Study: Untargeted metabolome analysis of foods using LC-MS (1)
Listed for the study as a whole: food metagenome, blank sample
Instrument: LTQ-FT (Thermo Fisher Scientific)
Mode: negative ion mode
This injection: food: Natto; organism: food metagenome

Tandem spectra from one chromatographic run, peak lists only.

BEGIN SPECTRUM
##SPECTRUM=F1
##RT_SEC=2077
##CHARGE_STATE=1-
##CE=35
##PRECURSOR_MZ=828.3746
Ion m/z	height [%]
312.246	5.9
324.299	3.7
386.271	3.0
423.312	28.9
424.255	3.6
441.319	91.6
521.229	18.3
539.350	4.0
696.273	5.2
711.315	3.1
714.403	12.9
750.394	3.1
766.274	11.1
767.436	9.1
776.421	4.1
783.409	24.5
784.429	72.2
792.585	5.4
793.491	10.8
794.456	17.3
809.728	18.6
810.439	100.0
811.365	35.2
END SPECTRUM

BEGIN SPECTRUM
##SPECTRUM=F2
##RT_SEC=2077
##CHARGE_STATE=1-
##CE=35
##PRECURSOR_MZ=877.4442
Ion m/z	height [%]
686.491	3.0
789.408	18.7
803.512	11.7
815.450	6.7
833.438	100.0
847.498	8.7
859.426	12.9
END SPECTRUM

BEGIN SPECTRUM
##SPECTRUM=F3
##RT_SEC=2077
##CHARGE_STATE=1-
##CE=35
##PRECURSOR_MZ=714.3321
Ion m/z	height [%]
312.379	4.1
423.298	48.6
424.347	5.6
441.399	43.1
521.314	20.0
669.391	9.4
670.462	7.2
683.472	3.4
684.560	4.2
695.402	35.5
696.358	100.0
END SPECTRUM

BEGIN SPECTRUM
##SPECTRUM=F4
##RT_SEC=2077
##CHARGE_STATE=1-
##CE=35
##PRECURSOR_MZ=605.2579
Ion m/z	height [%]
290.157	6.6
361.251	3.8
476.288	100.0
560.371	3.0
561.452	11.1
575.371	5.0
586.438	12.3
587.313	28.2
END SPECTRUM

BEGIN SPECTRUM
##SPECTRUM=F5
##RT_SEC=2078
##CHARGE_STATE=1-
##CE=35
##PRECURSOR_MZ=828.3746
Ion m/z	height [%]
312.328	6.2
324.192	3.8
386.226	3.6
423.285	29.8
441.375	81.1
521.291	13.7
696.467	5.3
711.339	4.7
714.394	8.6
750.482	4.3
766.429	7.8
767.479	7.5
776.361	3.6
783.374	20.8
784.387	52.0
792.374	6.8
793.502	9.3
794.396	13.4
810.272	100.0
811.370	39.7
END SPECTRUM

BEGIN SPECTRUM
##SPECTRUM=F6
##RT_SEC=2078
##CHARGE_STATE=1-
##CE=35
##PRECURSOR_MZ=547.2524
Ion m/z	height [%]
299.261	9.6
329.262	7.7
331.202	3.6
389.316	3.7
428.232	4.2
440.312	4.3
517.314	100.0
528.264	7.3
529.398	10.5
END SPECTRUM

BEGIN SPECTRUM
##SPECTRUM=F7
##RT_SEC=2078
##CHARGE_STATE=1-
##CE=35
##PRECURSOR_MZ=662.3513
Ion m/z	height [%]
258.189	42.9
292.315	6.8
344.383	10.0
388.172	36.6
405.310	5.0
516.413	19.5
528.291	12.8
546.396	4.5
599.345	3.7
617.420	3.6
618.551	10.6
625.360	17.5
626.279	9.3
643.331	100.0
644.341	56.0
END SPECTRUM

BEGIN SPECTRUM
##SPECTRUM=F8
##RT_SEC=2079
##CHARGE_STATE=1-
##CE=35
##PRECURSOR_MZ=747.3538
Ion m/z	height [%]
624.339	3.1
642.420	4.0
685.380	4.4
729.392	100.0
730.427	11.2
END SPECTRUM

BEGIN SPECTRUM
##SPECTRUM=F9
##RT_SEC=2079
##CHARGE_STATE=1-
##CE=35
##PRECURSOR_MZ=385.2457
Ion m/z	height [%]
115.058	20.9
116.024	84.9
143.064	4.2
151.999	52.6
167.055	28.8
184.010	3.8
187.138	57.3
197.156	6.8
214.162	35.3
215.180	8.0
224.215	16.7
242.184	6.7
252.174	5.0
268.069	14.8
286.275	10.9
323.388	5.1
341.317	100.0
355.263	4.9
367.300	3.2
END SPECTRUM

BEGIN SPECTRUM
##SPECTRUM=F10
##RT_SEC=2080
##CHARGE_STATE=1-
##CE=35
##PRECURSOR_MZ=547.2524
Ion m/z	height [%]
299.255	8.6
329.184	8.4
331.202	3.6
428.225	4.1
517.278	100.0
528.311	4.9
529.287	10.1
END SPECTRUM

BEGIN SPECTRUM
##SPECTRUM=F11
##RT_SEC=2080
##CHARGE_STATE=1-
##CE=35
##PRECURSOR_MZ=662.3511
Ion m/z	height [%]
238.285	7.6
258.081	81.7
292.238	12.3
344.256	16.3
388.195	68.6
405.281	6.4
512.584	3.1
516.273	41.5
528.428	12.9
529.400	4.2
546.305	7.3
617.553	6.6
618.441	13.6
625.296	13.6
626.317	10.2
643.363	100.0
644.334	87.5
END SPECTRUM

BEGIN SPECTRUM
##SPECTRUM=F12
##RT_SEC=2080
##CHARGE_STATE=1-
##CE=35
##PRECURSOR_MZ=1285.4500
Ion m/z	height [%]
1007.342	17.6
1153.378	31.7
1165.346	3.8
1225.405	100.0
1255.433	4.1
END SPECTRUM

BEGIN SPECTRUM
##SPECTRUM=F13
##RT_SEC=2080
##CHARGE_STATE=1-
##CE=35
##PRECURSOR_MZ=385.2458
Ion m/z	height [%]
114.963	14.9
115.946	73.2
143.137	8.8
152.061	58.6
167.084	25.3
187.135	39.8
197.159	4.9
214.206	21.4
215.211	6.7
224.237	9.8
242.275	5.1
268.057	15.8
270.255	3.1
286.277	8.8
341.342	100.0
355.290	3.4
367.178	8.6
END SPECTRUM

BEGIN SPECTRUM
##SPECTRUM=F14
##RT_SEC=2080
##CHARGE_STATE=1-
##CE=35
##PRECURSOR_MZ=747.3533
Ion m/z	height [%]
642.432	7.4
685.453	3.6
729.404	100.0
730.373	12.2
END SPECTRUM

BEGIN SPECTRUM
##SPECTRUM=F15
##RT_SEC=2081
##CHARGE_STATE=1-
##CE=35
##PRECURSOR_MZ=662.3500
Ion m/z	height [%]
214.113	5.1
238.277	5.4
258.107	75.5
292.174	12.0
344.257	19.4
388.136	68.1
405.442	4.7
516.315	37.5
528.354	7.9
546.304	6.0
599.244	4.0
617.489	6.1
618.561	16.9
625.335	13.8
626.291	8.2
643.355	100.0
644.384	74.0
645.333	3.8
END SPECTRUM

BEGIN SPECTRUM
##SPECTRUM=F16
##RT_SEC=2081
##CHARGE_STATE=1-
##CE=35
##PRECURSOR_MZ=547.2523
Ion m/z	height [%]
299.217	7.6
329.283	7.7
331.289	3.7
389.200	3.0
428.257	4.9
517.325	100.0
528.289	3.8
529.324	10.1
END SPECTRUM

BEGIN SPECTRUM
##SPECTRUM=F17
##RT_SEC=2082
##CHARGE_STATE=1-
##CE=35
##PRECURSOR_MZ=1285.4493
Ion m/z	height [%]
1007.301	17.7
1153.436	27.9
1165.345	3.3
1225.336	100.0
1255.468	4.0
END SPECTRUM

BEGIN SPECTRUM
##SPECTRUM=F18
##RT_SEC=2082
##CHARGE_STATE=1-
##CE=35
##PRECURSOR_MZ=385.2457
Ion m/z	height [%]
115.008	16.1
115.947	58.0
143.176	3.8
152.015	47.1
167.063	16.2
184.178	5.7
187.083	42.4
197.239	4.6
214.145	21.1
215.241	6.0
224.228	11.7
268.150	10.5
286.318	6.6
323.256	4.6
341.315	100.0
END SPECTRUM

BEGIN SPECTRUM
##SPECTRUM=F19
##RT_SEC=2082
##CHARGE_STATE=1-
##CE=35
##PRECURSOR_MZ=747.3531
Ion m/z	height [%]
685.393	4.1
712.337	3.8
729.380	100.0
730.459	10.8
END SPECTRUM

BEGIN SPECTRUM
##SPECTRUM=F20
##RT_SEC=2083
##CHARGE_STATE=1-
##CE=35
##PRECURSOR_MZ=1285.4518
Ion m/z	height [%]
1007.366	15.7
1153.366	26.4
1165.443	3.4
1225.379	100.0
1255.212	3.7
END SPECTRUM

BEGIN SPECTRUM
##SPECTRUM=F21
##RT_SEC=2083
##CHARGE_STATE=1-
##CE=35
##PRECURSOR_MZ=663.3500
Ion m/z	height [%]
214.098	5.9
238.293	9.8
256.205	4.4
258.112	100.0
259.170	16.2
282.192	5.1
292.279	14.6
293.314	4.1
344.354	19.9
345.427	4.9
386.364	3.6
388.180	96.0
389.257	19.8
405.276	8.0
406.359	4.0
516.289	51.9
517.268	10.8
600.508	3.9
601.415	4.9
618.466	15.3
619.511	10.3
626.393	3.5
644.378	69.5
645.304	46.3
646.534	4.7
653.947	10.5
END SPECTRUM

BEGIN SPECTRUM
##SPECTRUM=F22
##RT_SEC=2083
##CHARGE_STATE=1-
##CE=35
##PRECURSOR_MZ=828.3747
Ion m/z	height [%]
312.271	4.5
324.241	3.3
423.296	19.3
424.402	8.1
441.314	81.3
442.357	17.5
521.283	14.4
522.364	3.9
696.410	5.5
711.403	3.7
714.401	11.6
750.375	3.5
766.348	12.5
767.451	11.4
768.370	3.8
776.463	3.9
784.419	59.6
785.510	18.0
792.566	5.8
793.442	9.6
794.406	16.7
795.426	8.1
810.424	100.0
811.379	83.0
812.457	18.9
END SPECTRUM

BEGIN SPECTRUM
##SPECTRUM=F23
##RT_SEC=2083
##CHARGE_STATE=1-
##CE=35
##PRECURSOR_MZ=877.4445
Ion m/z	height [%]
789.460	15.6
790.541	11.0
803.422	9.0
804.586	6.2
815.482	5.1
816.514	3.6
833.446	100.0
834.465	49.8
847.487	8.6
848.533	5.2
859.498	10.8
860.427	7.8
END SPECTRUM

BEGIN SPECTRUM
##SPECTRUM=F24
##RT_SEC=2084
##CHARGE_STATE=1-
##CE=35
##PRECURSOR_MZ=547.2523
Ion m/z	height [%]
299.276	8.8
329.217	9.6
331.229	3.1
389.205	3.8
428.241	4.7
440.349	3.6
517.331	100.0
518.377	38.2
529.327	11.1
530.399	5.0
END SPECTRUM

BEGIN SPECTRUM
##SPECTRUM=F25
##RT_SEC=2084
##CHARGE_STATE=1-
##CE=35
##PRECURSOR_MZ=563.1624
Ion m/z	height [%]
419.201	100.0
461.268	40.2
501.211	10.9
519.486	4.0
544.301	11.5
545.382	7.8
END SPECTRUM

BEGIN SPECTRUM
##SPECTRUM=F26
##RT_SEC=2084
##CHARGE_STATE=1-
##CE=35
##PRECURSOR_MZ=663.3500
Ion m/z	height [%]
214.201	7.5
238.253	8.8
255.185	3.3
256.167	3.6
258.086	100.0
259.185	11.7
282.229	5.6
292.161	12.8
344.340	23.6
345.320	5.0
388.234	88.1
389.222	19.4
405.382	11.0
406.456	5.2
516.296	59.2
517.343	13.6
534.523	3.1
600.410	4.2
601.327	3.0
618.377	13.4
619.409	9.9
644.392	63.9
645.331	27.5
646.572	3.9
654.010	7.3
END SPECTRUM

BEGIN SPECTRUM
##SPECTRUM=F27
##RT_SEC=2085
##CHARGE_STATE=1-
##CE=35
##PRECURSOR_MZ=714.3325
Ion m/z	height [%]
312.296	3.4
423.412	46.8
424.305	4.2
427.359	3.8
441.392	41.4
521.326	19.7
599.400	5.9
669.491	6.9
670.496	6.1
678.375	3.2
695.370	45.5
696.348	100.0
END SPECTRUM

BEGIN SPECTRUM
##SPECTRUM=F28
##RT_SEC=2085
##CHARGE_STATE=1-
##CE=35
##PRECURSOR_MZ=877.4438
Ion m/z	height [%]
686.515	3.3
789.477	15.8
790.438	10.7
803.478	9.2
804.551	10.2
815.473	5.6
816.436	4.9
833.471	100.0
834.467	77.9
847.459	11.3
848.556	6.9
859.477	10.6
860.428	17.9
END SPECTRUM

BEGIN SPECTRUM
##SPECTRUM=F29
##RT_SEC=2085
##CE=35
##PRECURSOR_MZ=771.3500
Ion m/z	height [%]
357.260	4.7
449.345	4.3
561.943	7.2
605.451	5.0
606.399	7.0
639.337	7.9
641.655	3.3
642.499	4.3
709.331	52.3
710.382	4.3
727.330	63.6
735.493	3.6
740.532	10.9
741.336	6.0
752.452	43.9
753.420	100.0
754.466	14.9
END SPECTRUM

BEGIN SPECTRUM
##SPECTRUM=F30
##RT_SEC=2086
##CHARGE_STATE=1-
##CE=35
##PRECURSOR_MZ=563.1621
Ion m/z	height [%]
419.204	100.0
461.186	40.4
501.125	10.5
544.287	8.9
545.290	5.5
END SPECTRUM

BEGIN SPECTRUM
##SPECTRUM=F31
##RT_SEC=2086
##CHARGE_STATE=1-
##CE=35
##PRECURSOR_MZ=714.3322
Ion m/z	height [%]
312.277	3.8
423.355	52.1
424.441	5.6
441.339	51.9
521.277	25.6
599.451	3.1
669.414	3.1
670.541	5.2
695.409	39.6
696.357	100.0
END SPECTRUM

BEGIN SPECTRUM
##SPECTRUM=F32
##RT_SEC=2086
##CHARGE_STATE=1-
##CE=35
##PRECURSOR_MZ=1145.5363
Ion m/z	height [%]
1082.599	6.3
1100.600	4.5
1108.820	7.0
1109.572	18.3
1110.479	3.0
1126.448	70.8
1127.516	100.0
1128.677	5.4
END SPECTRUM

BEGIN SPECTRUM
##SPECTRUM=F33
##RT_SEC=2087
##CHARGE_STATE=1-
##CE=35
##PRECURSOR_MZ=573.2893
Ion m/z	height [%]
241.206	13.3
243.230	4.1
244.196	7.5
283.097	3.2
295.085	7.5
301.227	3.8
355.186	8.0
442.104	4.4
443.375	7.3
511.343	4.8
525.326	8.4
528.332	7.7
529.472	10.3
537.342	3.0
541.424	3.2
543.451	16.8
554.504	68.6
555.365	100.0
556.389	22.1
563.511	60.2
564.482	4.9
END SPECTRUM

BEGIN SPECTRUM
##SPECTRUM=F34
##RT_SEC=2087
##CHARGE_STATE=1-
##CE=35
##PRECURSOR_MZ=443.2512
Ion m/z	height [%]
128.041	9.4
155.058	8.8
199.090	100.0
208.883	7.5
223.168	41.0
243.240	20.0
296.264	3.1
314.319	7.6
325.269	3.5
326.354	3.3
327.235	17.0
328.352	19.6
354.131	3.5
397.240	4.5
398.330	22.0
399.308	14.5
412.270	6.4
413.366	6.2
424.393	8.0
425.383	34.3
END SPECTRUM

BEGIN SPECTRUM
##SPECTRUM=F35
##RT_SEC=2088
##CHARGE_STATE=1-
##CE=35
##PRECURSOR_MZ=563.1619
Ion m/z	height [%]
419.192	100.0
461.223	33.9
501.233	9.3
544.317	7.2
545.353	3.0
END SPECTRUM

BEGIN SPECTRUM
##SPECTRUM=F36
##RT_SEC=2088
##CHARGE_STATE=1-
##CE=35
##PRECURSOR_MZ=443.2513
Ion m/z	height [%]
128.032	9.8
155.074	5.1
199.071	100.0
209.059	3.4
223.088	34.2
243.199	18.0
314.368	6.2
327.226	11.0
328.282	12.6
354.261	4.6
398.363	14.2
399.294	10.1
424.155	5.3
425.272	39.1
END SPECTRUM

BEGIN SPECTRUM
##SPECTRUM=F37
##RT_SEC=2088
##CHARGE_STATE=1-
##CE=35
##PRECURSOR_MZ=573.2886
Ion m/z	height [%]
241.201	15.8
244.235	9.5
295.152	8.4
301.278	5.0
331.238	3.2
355.255	9.0
443.315	6.8
511.369	5.0
525.363	8.8
528.281	5.6
529.408	7.8
537.244	4.7
543.405	9.1
554.493	58.1
555.345	100.0
556.278	28.7
563.528	59.0
564.353	4.4
END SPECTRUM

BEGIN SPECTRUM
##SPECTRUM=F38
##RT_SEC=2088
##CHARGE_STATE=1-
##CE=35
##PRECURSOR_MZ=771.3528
Ion m/z	height [%]
357.117	4.6
577.331	4.0
605.416	4.4
639.249	5.0
641.513	4.2
691.545	6.7
709.385	52.5
726.766	35.3
727.490	65.5
735.473	5.1
736.405	3.2
740.500	20.0
741.590	12.3
752.561	36.9
753.431	100.0
754.460	9.6
END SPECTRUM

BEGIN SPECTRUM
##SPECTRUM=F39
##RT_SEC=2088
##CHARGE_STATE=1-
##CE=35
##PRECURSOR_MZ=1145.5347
Ion m/z	height [%]
883.448	4.1
1082.458	6.2
1108.388	7.3
1109.455	16.5
1126.526	100.0
1127.459	64.4
END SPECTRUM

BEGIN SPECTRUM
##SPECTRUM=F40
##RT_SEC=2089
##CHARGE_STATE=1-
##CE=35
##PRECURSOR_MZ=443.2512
Ion m/z	height [%]
127.934	10.2
155.087	4.7
199.069	100.0
223.095	34.8
243.089	22.1
314.225	3.3
327.253	3.9
328.396	6.7
398.367	9.7
399.422	6.8
413.338	3.1
424.487	5.4
425.294	27.9
END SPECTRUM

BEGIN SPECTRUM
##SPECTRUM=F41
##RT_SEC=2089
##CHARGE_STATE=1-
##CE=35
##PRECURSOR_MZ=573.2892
Ion m/z	height [%]
241.152	14.4
243.135	3.0
244.130	11.6
283.242	4.4
295.153	8.0
301.195	4.9
313.188	3.3
355.387	7.9
442.140	3.1
443.301	7.6
511.388	4.5
525.368	8.6
528.299	7.3
529.426	12.9
537.495	4.9
541.604	6.2
542.634	3.8
543.344	14.5
554.451	64.4
555.345	100.0
556.466	26.3
563.498	62.1
564.357	4.2
END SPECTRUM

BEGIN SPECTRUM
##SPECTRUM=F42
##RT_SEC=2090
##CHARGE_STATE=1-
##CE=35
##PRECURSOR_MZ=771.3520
Ion m/z	height [%]
259.213	3.1
357.194	3.5
449.305	7.9
595.345	7.7
605.271	3.7
639.403	8.0
642.010	5.1
691.381	8.2
696.515	3.6
708.641	11.0
709.379	51.6
710.393	5.1
726.700	14.8
727.381	77.8
735.349	5.1
736.380	5.1
740.503	13.8
741.523	11.5
752.439	19.8
753.425	100.0
754.506	17.0
END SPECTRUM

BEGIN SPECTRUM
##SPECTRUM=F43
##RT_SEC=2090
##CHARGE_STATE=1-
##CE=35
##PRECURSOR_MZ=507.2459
Ion m/z	height [%]
164.101	6.2
184.994	21.7
223.189	12.1
229.106	31.7
277.253	11.5
387.960	4.6
391.227	3.7
392.379	5.6
406.294	100.0
445.380	90.2
463.231	61.5
488.453	12.3
489.251	39.6
END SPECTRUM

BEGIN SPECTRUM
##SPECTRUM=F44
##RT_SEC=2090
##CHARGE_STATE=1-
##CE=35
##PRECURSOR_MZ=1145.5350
Ion m/z	height [%]
883.468	5.6
1082.385	4.8
1083.310	7.0
1091.495	5.5
1108.539	11.5
1109.590	25.1
1110.458	4.2
1126.490	77.2
1127.438	100.0
1128.323	4.2
END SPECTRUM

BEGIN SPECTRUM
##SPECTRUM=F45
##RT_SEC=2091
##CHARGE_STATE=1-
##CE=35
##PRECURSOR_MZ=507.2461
Ion m/z	height [%]
164.096	7.1
185.051	20.9
223.014	16.6
229.096	27.6
277.253	9.9
391.319	3.2
392.315	3.4
406.253	100.0
445.322	95.1
463.192	69.5
488.483	8.4
489.315	41.5
END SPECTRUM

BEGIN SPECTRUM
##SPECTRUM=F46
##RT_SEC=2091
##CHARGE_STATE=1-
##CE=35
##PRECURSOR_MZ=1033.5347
Ion m/z	height [%]
468.328	3.1
605.394	80.0
623.455	5.0
849.603	7.5
860.543	3.1
878.485	9.8
896.618	5.9
971.704	6.5
997.494	13.6
1015.525	100.0
END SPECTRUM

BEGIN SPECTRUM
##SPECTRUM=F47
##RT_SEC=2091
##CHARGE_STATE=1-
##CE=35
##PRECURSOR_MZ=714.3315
Ion m/z	height [%]
312.295	4.1
423.323	53.7
424.331	17.2
441.357	52.6
442.425	8.7
521.262	22.9
522.338	5.7
670.363	3.1
696.367	100.0
697.352	36.8
END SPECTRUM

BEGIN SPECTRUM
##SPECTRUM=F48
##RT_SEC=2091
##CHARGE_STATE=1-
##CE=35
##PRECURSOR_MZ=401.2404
Ion m/z	height [%]
299.279	3.1
314.306	36.3
339.309	17.2
356.258	20.3
357.307	9.4
371.308	100.0
383.238	10.6
END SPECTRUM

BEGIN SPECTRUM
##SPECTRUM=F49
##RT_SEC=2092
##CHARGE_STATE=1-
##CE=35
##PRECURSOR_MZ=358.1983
Ion m/z	height [%]
129.995	6.9
166.077	7.3
181.099	3.7
209.087	8.2
227.209	11.6
229.146	3.1
257.137	5.3
314.189	32.8
340.201	100.0
END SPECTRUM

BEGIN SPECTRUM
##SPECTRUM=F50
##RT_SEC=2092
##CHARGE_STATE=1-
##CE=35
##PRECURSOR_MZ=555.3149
Ion m/z	height [%]
511.355	100.0
END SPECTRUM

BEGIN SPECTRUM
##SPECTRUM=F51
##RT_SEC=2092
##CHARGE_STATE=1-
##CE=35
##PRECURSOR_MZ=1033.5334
Ion m/z	height [%]
468.413	3.4
494.389	3.8
605.405	75.5
623.443	4.6
849.527	4.4
860.593	3.3
878.497	10.4
896.617	4.8
971.491	3.4
997.523	13.9
1015.496	100.0
END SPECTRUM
